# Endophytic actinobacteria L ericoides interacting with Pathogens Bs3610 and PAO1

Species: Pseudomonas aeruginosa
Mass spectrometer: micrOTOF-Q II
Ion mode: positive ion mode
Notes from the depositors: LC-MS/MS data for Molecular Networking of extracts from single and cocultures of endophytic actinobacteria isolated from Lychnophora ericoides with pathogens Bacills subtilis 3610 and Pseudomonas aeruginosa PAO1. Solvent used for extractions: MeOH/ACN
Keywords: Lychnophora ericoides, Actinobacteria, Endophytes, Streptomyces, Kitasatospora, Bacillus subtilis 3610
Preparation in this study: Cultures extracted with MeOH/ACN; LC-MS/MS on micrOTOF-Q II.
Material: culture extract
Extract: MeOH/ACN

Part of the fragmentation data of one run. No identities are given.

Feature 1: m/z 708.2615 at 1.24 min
m/z (Th), RelativeIntensity
699.2529, 999
699.7504, 772
677.2545, 728
677.7573, 667
686.2595, 531
686.7595, 460
708.2561, 390
700.2515, 358
678.2558, 334
705.2547, 216
687.2617, 197
704.7524, 175
287.0953, 149
705.7579, 138
256.0737, 122
700.7562, 119
664.2404, 117
668.7484, 116
668.2430, 111
655.2424, 108
685.2545, 107
690.2463, 101
690.7504, 98
685.7510, 97
269.0776, 97
698.2536, 93
662.2483, 91
655.7470, 90

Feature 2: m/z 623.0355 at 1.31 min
m/z (Th), RelativeIntensity
623.0297, 999
540.0057, 963
477.9882, 383
558.0156, 378
393.9712, 370
475.9924, 282
455.9877, 244
331.9550, 243
413.9745, 224
415.9753, 182
289.9440, 179
351.9603, 145
287.9484, 145
269.9394, 136
311.9504, 125
290.9292, 115
541.0060, 98
291.9398, 96
329.9619, 95
247.9327, 92
274.9344, 88
457.9832, 82
349.9624, 77
245.9389, 77
373.9644, 76
391.9753, 72
411.9787, 71
395.9696, 65

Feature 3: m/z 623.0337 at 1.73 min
m/z (Th), RelativeIntensity
540.0057, 999
623.0314, 997
477.9887, 432
558.0170, 358
393.9697, 351
475.9936, 288
331.9542, 236
413.9775, 216
415.9740, 203
351.9608, 195
455.9883, 193
289.9465, 175
287.9486, 153
269.9400, 119
373.9654, 108
290.9313, 93
349.9651, 90
274.9354, 90
267.9435, 89
541.0051, 84
245.9386, 83
329.9602, 78
311.9520, 77
353.9575, 74
309.9527, 72
247.9324, 69
291.9404, 68
457.9828, 67

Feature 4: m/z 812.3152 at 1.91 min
m/z (Th), RelativeIntensity
812.3087, 999
685.2578, 287
685.7654, 251
686.2664, 147
684.7637, 109
803.3093, 93
686.7686, 91
803.8017, 83
802.7944, 81
663.7564, 79
662.7508, 75
810.3762, 73
374.1481, 72
676.7694, 71
789.8021, 70
617.2273, 69
663.2546, 67
769.7825, 64
640.7372, 63
693.7678, 63
461.1705, 60
694.2667, 59
357.1174, 54
676.2657, 52
635.2451, 50
653.7396, 49
654.7511, 49
655.2492, 49

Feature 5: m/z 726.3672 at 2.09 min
m/z (Th), RelativeIntensity
726.3655, 999
425.2389, 746
326.1725, 744
213.0881, 694
302.1359, 599
397.2441, 440
312.1560, 267
284.1566, 159
185.0929, 158
426.2433, 158
327.1768, 118
211.1442, 114
303.1425, 98
398.2466, 86
214.0942, 83
183.1542, 79
613.2810, 61
308.1576, 60
401.2070, 60
313.1594, 57
304.1429, 47
427.2343, 40
237.1933, 37
285.1648, 36
637.3188, 36

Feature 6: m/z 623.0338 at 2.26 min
m/z (Th), RelativeIntensity
540.0056, 999
623.0300, 919
477.9874, 409
393.9706, 361
558.0145, 341
475.9919, 283
413.9758, 270
455.9862, 245
331.9550, 205
351.9612, 167
415.9726, 167
289.9437, 165
269.9370, 149
287.9496, 123
349.9657, 103
290.9286, 92
245.9394, 91
311.9508, 83
274.9343, 82
541.0040, 80
333.9474, 77
373.9649, 72
329.9594, 71
457.9812, 71
267.9430, 64
352.9487, 64
411.9842, 62
247.9339, 62

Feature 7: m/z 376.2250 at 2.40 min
m/z (Th), RelativeIntensity
263.1397, 999
264.1411, 205
229.1534, 110
217.1276, 48

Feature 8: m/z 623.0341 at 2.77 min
m/z (Th), RelativeIntensity
623.0318, 999
540.0051, 894
477.9876, 419
393.9719, 359
558.0168, 338
475.9935, 280
413.9760, 214
455.9885, 196
331.9546, 191
289.9447, 178
415.9721, 176
351.9604, 135
541.0086, 127
287.9490, 114
269.9415, 110
373.9642, 99
290.9279, 85
311.9506, 83
329.9583, 81
391.9749, 77
267.9439, 75
245.9405, 75
291.9430, 72
411.9816, 69
457.9824, 68
478.9807, 66
349.9650, 59
274.9316, 58

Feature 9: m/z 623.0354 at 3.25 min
m/z (Th), RelativeIntensity
540.0037, 999
623.0289, 857
477.9855, 402
558.0155, 360
393.9699, 330
475.9926, 324
455.9890, 266
413.9758, 207
331.9546, 204
289.9446, 162
351.9604, 156
269.9394, 131
311.9513, 130
415.9715, 129
290.9298, 121
287.9490, 116
541.0048, 116
309.9500, 113
245.9367, 101
274.9334, 100
291.9425, 78
329.9619, 76
247.9350, 74
373.9666, 74
267.9426, 73
391.9743, 64
349.9654, 59
395.9653, 59

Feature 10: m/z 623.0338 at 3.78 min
m/z (Th), RelativeIntensity
540.0054, 999
623.0323, 945
393.9697, 404
558.0181, 402
477.9883, 362
475.9923, 254
413.9763, 235
331.9560, 217
455.9867, 189
415.9743, 160
289.9483, 159
269.9415, 145
351.9615, 138
541.0071, 124
290.9306, 114
267.9435, 111
287.9497, 110
373.9647, 104
311.9488, 103
349.9649, 98
329.9615, 94
391.9756, 91
309.9515, 91
274.9331, 89
333.9508, 87
291.9410, 85
411.9830, 82
245.9404, 71

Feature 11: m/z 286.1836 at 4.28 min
m/z (Th), RelativeIntensity
286.1814, 999
175.0645, 269
186.0557, 162
284.1622, 154
270.1904, 140
146.0598, 105
188.0730, 91
200.0725, 82
159.0692, 63
198.0887, 61
210.0946, 52

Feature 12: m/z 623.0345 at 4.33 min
m/z (Th), RelativeIntensity
623.0321, 999
540.0060, 955
393.9698, 355
477.9875, 351
558.0149, 306
475.9935, 271
331.9547, 249
455.9856, 244
413.9733, 236
415.9731, 186
351.9621, 155
289.9429, 145
287.9501, 138
541.0070, 124
269.9404, 116
329.9610, 114
290.9285, 113
311.9496, 113
245.9364, 109
395.9650, 99
373.9675, 99
309.9539, 96
291.9393, 92
457.9843, 82
267.9448, 81
349.9681, 75
274.9368, 73
285.9546, 72

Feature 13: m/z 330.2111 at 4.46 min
m/z (Th), RelativeIntensity
312.1951, 999
330.2063, 781
184.0771, 264
159.0677, 228
313.1988, 200
196.0762, 157
185.0822, 114
224.1060, 98
158.0632, 95
176.0734, 77
209.0809, 70
210.0931, 59
204.0676, 54
183.0647, 54
238.1272, 52
198.0875, 51
172.0757, 48
197.0831, 43
188.0705, 41

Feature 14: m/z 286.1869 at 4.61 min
m/z (Th), RelativeIntensity
286.1833, 999
184.0775, 330
198.0938, 266
183.0702, 181
159.0690, 174
158.0620, 122
172.0765, 110
212.1086, 79
185.0815, 50
162.0561, 42
199.0954, 42
240.1417, 41
156.0815, 39
226.1251, 36
176.0743, 33
186.0610, 33
268.1711, 32
210.0927, 27
196.0782, 27
160.0728, 26
154.0667, 25
175.0648, 22
197.0844, 18
171.0706, 17
146.0600, 15
188.0741, 14
167.0742, 13

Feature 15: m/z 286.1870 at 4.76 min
m/z (Th), RelativeIntensity
286.1833, 999
184.0775, 376
198.0939, 309
183.0697, 159
159.0692, 99
185.0810, 71
240.1404, 71
212.1087, 68
172.0768, 67
158.0618, 63
226.1250, 50
199.0971, 38
186.0622, 36
156.0817, 34
268.1698, 24
162.0562, 23
176.0721, 20
160.0724, 19
196.0777, 17
254.1551, 16

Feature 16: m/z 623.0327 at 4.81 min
m/z (Th), RelativeIntensity
623.0333, 999
540.0054, 955
239.0936, 658
293.1238, 641
153.1281, 612
275.1139, 431
477.9888, 397
393.9721, 356
558.0181, 339
257.1027, 294
331.2478, 280
331.9572, 268
171.1392, 267
475.9942, 253
153.0552, 213
289.9464, 211
455.9883, 201
413.9784, 200
313.2379, 183
351.9629, 174
171.0649, 163
415.9734, 163
269.9419, 155
287.9502, 147
349.9650, 121
329.9599, 116
541.0093, 114
247.9365, 101

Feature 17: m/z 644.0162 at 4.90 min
m/z (Th), RelativeIntensity
353.2294, 999
315.1038, 806
499.2871, 431
475.2165, 217
354.2327, 168
333.1173, 126
500.2898, 107
329.1546, 77
183.1015, 69
503.2473, 52
316.1123, 51
476.2148, 48
288.1947, 44
211.1315, 43
169.0514, 43
504.2369, 41

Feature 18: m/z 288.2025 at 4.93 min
m/z (Th), RelativeIntensity
288.2000, 999
159.0708, 268
186.0932, 101
172.0775, 76
162.0572, 32
158.0625, 30
160.0730, 22
270.1883, 19
214.1250, 13
187.0962, 12
173.0826, 12
200.1088, 11
286.1833, 11
175.0643, 11

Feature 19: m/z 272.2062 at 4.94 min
m/z (Th), RelativeIntensity
272.2048, 999
270.1886, 375
159.0701, 268
184.0775, 236
172.0776, 165
185.0827, 81
186.0908, 31
160.0734, 29
168.0816, 27
173.0828, 25
198.0933, 19
175.0643, 16

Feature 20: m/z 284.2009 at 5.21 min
m/z (Th), RelativeIntensity
284.2021, 999
184.0763, 673
175.0634, 343
159.0690, 303
172.0766, 251
186.0613, 227
185.0842, 209
198.0925, 160
146.0609, 120
188.0725, 89
147.0670, 80
168.0825, 70
176.0701, 63
174.0567, 51
183.0724, 47
160.0727, 40
200.0733, 31
202.0893, 30
173.0817, 30
199.0947, 29

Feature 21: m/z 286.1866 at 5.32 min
m/z (Th), RelativeIntensity
175.0642, 999
286.1829, 697
188.0724, 345
147.0683, 196
146.0608, 182
186.0582, 136
176.0681, 80
189.0783, 61
159.0683, 60
202.0871, 54
174.0560, 52
184.0756, 42

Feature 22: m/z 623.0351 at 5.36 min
m/z (Th), RelativeIntensity
540.0067, 999
623.0303, 943
477.9904, 397
558.0176, 331
475.9936, 292
393.9726, 290
455.9871, 238
331.9558, 219
413.9773, 205
415.9756, 204
289.9454, 171
351.9608, 139
269.9410, 133
287.9491, 125
274.9353, 110
290.9306, 109
329.9613, 105
247.9335, 94
541.0091, 92
267.9443, 91
349.9669, 84
311.9520, 84
333.9521, 83
457.9888, 69
245.9391, 65
353.9534, 64
395.9698, 62
352.9517, 60

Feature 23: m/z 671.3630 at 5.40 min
m/z (Th), RelativeIntensity
381.2620, 999
315.1060, 956
527.3190, 426
503.2448, 306
333.1190, 217
211.1308, 155
382.2643, 119
357.1877, 109
528.3259, 107
316.1112, 96
504.2543, 84
391.1622, 65

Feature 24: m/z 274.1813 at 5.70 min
m/z (Th), RelativeIntensity
274.1805, 999
175.0636, 306
272.1710, 217
188.0713, 208
186.0565, 169
146.0611, 97
147.0693, 88
202.0906, 85
176.0698, 66
174.0546, 34
189.0773, 33
172.0780, 31
159.0728, 28

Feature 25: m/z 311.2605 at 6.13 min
m/z (Th), RelativeIntensity
175.0645, 999
188.0713, 778
146.0614, 338
186.0573, 183
174.0568, 181
147.0678, 174
202.0873, 108
189.0777, 95
172.0782, 81
226.0934, 80
199.0667, 62
216.1063, 58
200.0727, 53

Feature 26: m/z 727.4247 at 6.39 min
m/z (Th), RelativeIntensity
727.4227, 999
435.3090, 314
315.1066, 284
581.3647, 119
436.3109, 89
531.2766, 85
239.1634, 48
582.3658, 43
333.1163, 41
385.2181, 35
316.1094, 28
532.2791, 26
437.3119, 16

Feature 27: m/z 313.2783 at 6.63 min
m/z (Th), RelativeIntensity
175.0642, 999
313.2746, 895
188.0719, 518
186.0573, 325
146.0606, 281
189.0756, 176
176.0678, 117
257.2516, 116
174.0571, 104
147.0708, 102
202.0883, 91
200.0750, 72
226.0922, 44
212.0735, 43

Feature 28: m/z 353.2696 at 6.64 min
m/z (Th), RelativeIntensity
353.2653, 999
172.0788, 994
159.0703, 743
186.0929, 382
350.3409, 369

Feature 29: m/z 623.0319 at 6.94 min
m/z (Th), RelativeIntensity
540.0060, 999
623.0310, 860
477.9874, 365
558.0184, 360
475.9940, 329
393.9692, 321
455.9860, 242
289.9446, 226
413.9738, 223
331.9556, 222
269.9367, 163
351.9633, 143
290.9332, 140
415.9728, 132
541.0099, 130
333.9514, 119
267.9460, 114
309.9525, 110
245.9372, 109
329.9579, 109
311.9503, 102
287.9486, 98
247.9337, 95
274.9340, 88
373.9659, 86
352.9465, 80
411.9795, 75
292.9235, 75

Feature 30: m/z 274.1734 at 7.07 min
m/z (Th), RelativeIntensity
175.0627, 999
186.0563, 520
272.1752, 313
146.0623, 311
188.0720, 224
258.1503, 220
202.0879, 214
147.0651, 161
200.0713, 144
214.0911, 141
176.0628, 110
